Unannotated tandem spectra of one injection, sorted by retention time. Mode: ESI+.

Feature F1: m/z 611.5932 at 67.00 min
**very strong (>50%)** 611.5917
**strong (20-50%)** 356.0691	355.0690
**medium (5-20%)** 221.0826	282.0510	281.0491	222.0836	357.0633	191.1778	499.2398	266.9994	95.0850	215.1441	111.9583	483.3422	594.1516	145.1886	439.7493
**weak (<5%)** 272.2841	302.9240	246.1254	111.9494

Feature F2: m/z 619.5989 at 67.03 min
**very strong (>50%)** 368.4547	268.3177
**strong (20-50%)** 369.4494
**medium (5-20%)** 269.3033	363.4121	601.6580
**weak (<5%)** 345.4088

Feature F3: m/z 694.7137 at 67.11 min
**very strong (>50%)** 676.7716	636.6307
**strong (20-50%)** 677.7377
**medium (5-20%)** 631.8011	634.4351	659.7386	311.2758	606.8067	338.4054	658.8567	339.3774	309.2863	675.8200	620.6187	382.3845	612.1881
**weak (<5%)** 383.3596	617.6925	522.4793	353.4347	651.6528	327.3788	438.4867	571.5477	352.4159	337.2843	618.6544	631.0119	648.6004	509.5357	281.3520	683.2520	413.4564	239.2354	662.9045	650.8956

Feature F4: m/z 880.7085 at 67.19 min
**very strong (>50%)** 820.7338	821.7101	183.9897
**medium (5-20%)** 605.6852	819.8549	604.6469	862.9258	581.5616	580.5984
**weak (<5%)** 697.6726	863.7868	861.7476	822.8287	603.7139	579.5496	739.7499	696.7451

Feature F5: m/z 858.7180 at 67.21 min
**very strong (>50%)** 184.0728
**medium (5-20%)** 185.0764	186.0772
**weak (<5%)** 124.9995

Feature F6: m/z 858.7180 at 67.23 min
**very strong (>50%)** 184.0086
**strong (20-50%)** 185.0066
**medium (5-20%)** 840.9873	717.8152	601.5275	186.0437	602.5641	840.2254
**weak (<5%)** 799.0120	491.5043	815.7985	603.7175	437.4414	799.8172	841.8054	787.8965	281.2122	593.5366	549.6029

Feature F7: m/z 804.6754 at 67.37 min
**very strong (>50%)** 183.9652
**strong (20-50%)** 605.5817
**medium (5-20%)** 663.6639	786.7581
**weak (<5%)** 787.7374	744.6891	745.5574	785.7740	185.0560	619.6748

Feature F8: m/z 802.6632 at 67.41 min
**very strong (>50%)** 183.9844
**medium (5-20%)** 784.8005	661.6631	783.8658
**weak (<5%)** 522.5776	742.6866	766.9750	759.7071	785.7168	603.5671	476.5330	744.9334

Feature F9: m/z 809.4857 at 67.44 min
**very strong (>50%)** 435.4793	417.4613
**medium (5-20%)** 340.0284	792.5185	791.8834

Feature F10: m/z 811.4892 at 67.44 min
**very strong (>50%)** 435.4058	436.4414	437.4647	417.4343
**strong (20-50%)** 418.4356	419.4324	794.4456	793.5190	751.5053	339.9496
**medium (5-20%)** 752.6203	341.9598	792.6936	340.9642
**weak (<5%)** 767.7115	630.6505	183.9128	628.7412	321.3715	627.6550	768.6846	753.7532

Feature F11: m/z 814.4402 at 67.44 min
**very strong (>50%)** 184.0727	339.2881	814.4425
**strong (20-50%)** 423.3821
**medium (5-20%)** 476.3836	395.3499	367.3189	451.4130	378.4095
**weak (<5%)** 97.1004	109.1006	392.2909	135.1160	95.0852	121.1007	207.9983	294.3145	420.3213	341.3037	479.4770	185.0770	425.3977	123.1155	149.1307	111.1160

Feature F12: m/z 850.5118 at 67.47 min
**very strong (>50%)** 184.0727
**strong (20-50%)** 146.9813
**medium (5-20%)** 400.9957	316.9023	398.9937	124.9994	399.9936
**weak (<5%)** 97.1005	274.9678	95.0849	185.0763	135.1164	109.1002	791.5856	111.1160	667.6024	315.9027	674.9362

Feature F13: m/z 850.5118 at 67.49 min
**very strong (>50%)** 791.6800
**medium (5-20%)** 833.0380
**weak (<5%)** 183.9571	576.6487	833.9346	437.4419	451.5238	465.5051	790.5946	423.4351	792.6998	807.6313	832.0992	521.6477	479.5850	577.5684	645.6830	651.6039	709.7122	409.3821	493.5408

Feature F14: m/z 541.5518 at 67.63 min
**very strong (>50%)** 522.5861	232.1686	297.3334
**strong (20-50%)** 283.3185	298.3376	284.3198	282.3152	523.5286	374.8509	296.3304
**medium (5-20%)** 233.1728

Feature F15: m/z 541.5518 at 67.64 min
**very strong (>50%)** 523.5369
**strong (20-50%)** 524.5052	522.6957
**medium (5-20%)** 481.3303	467.3276	483.3898	484.3004	232.2103	283.2458	505.4677	233.2144	482.1891	353.2601	321.7714	439.3265	191.1598	532.0932	409.2939	383.2635
**weak (<5%)** 499.3401	250.9229	429.5177	297.2986	339.2954	393.3344

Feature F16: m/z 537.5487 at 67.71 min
**very strong (>50%)** 520.5662	483.5460	482.5611
**strong (20-50%)** 281.2607	282.2311
**medium (5-20%)** 463.5476	519.4735	462.5184	299.2583	481.4837
**weak (<5%)** 504.1186	477.4645	465.4569	479.4299	521.2001	297.3293

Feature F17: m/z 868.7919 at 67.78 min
**very strong (>50%)** 184.0728
**medium (5-20%)** 685.6660	146.9815	809.6577	810.5455	207.9978
**weak (<5%)** 600.5028	684.6593	124.9996	617.5267	724.4974

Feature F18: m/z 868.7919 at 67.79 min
**very strong (>50%)** 809.7039
**strong (20-50%)** 810.6173	783.6166
**medium (5-20%)** 850.8242	851.8608	745.7471	808.6189	451.4984	183.9755	455.4291	693.5845	744.8055	781.6546
**weak (<5%)** 427.2841	833.8352	685.7244	707.6570	705.6020	749.7990	811.7307	784.7278	763.7777	683.7072	441.3395	483.4677	832.7966	595.6489	469.4744	623.6416	207.8985

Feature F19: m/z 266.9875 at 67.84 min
**very strong (>50%)** 249.1794
**strong (20-50%)** 248.2378	169.0091
**medium (5-20%)** 123.0712	231.1685	207.0647	225.1366	250.2432	209.1017	163.0915	221.1896	109.1085	193.2355	210.0977	95.1005	211.0913	191.1465	213.1290	111.0072	149.1241
**weak (<5%)** 80.9970	125.0903	208.1319	153.0857	138.0339	156.1012	137.1286	179.2185	197.0621	97.1039	155.0559	223.1123	151.1340	121.0884	222.2202	203.1844

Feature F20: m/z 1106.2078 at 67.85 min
**very strong (>50%)** 553.6104	554.6130	552.6075
**medium (5-20%)** 555.6151	296.3308
**weak (<5%)** 297.3340	535.6004

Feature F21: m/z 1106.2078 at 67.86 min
**very strong (>50%)** 553.6936	553.0034
**strong (20-50%)** 554.4799

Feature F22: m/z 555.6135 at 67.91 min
**very strong (>50%)** 297.3340	298.3372	555.6158
**strong (20-50%)** 536.6031	296.3313
**medium (5-20%)** 301.3288	537.6069	302.3317	299.3403
**weak (<5%)** 300.3251	283.3187	325.3657	269.3030	284.3220	326.3686	282.3156

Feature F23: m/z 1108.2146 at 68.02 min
**very strong (>50%)** 554.6124	555.6151	553.6099
**medium (5-20%)** 556.6186	552.6068	297.3334
**weak (<5%)** 296.3304	298.3369	536.6024	219.1736

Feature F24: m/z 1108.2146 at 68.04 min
**very strong (>50%)** 554.7170	553.7534	555.6809
**strong (20-50%)** 552.7673
**medium (5-20%)** 556.6637

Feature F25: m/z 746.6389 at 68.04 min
**very strong (>50%)** 184.0727
**weak (<5%)** 124.9995

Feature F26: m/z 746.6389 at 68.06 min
**very strong (>50%)** 552.6948
**strong (20-50%)** 183.9922
**medium (5-20%)** 605.5735	728.8061	703.6591
**weak (<5%)** 727.9677	729.8002	688.7773

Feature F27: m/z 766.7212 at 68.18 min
**very strong (>50%)** 184.0728
**medium (5-20%)** 146.9815	707.4956	708.9160
**weak (<5%)** 583.5036	625.5132	668.4755	561.5214	279.2676	109.1007	514.8865

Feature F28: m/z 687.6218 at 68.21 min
**very strong (>50%)** 687.6218
**medium (5-20%)** 686.6771
**weak (<5%)** 686.4166	687.3833	687.8698	688.0878	688.0344	687.4622	687.8101

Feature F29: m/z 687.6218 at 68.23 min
**very strong (>50%)** 669.7981

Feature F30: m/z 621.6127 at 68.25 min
**very strong (>50%)** 407.4762	435.4874	365.3557	603.6436	379.4181	347.3770
**strong (20-50%)** 351.3789	592.7311	297.3110	239.1846	309.3202	425.4406	453.4767	593.7067	602.6603	565.3196	211.1487	197.1476	225.2377	155.0840	604.5696	397.4371	183.0803	169.1448
**medium (5-20%)** 253.1996	561.3826	141.0597	221.2221	481.6944	509.4544	579.6725	369.4089	267.3159	421.4973	323.3294	127.0834

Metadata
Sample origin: Homo sapiens
Instrument: LTQ Orbitrap Velos
Time: 24 hours
Treatment: MERS-CoV delta16 mutant infection
Material: Calu-3 2B4 cells
Method: lipidomics, positive mode
Title: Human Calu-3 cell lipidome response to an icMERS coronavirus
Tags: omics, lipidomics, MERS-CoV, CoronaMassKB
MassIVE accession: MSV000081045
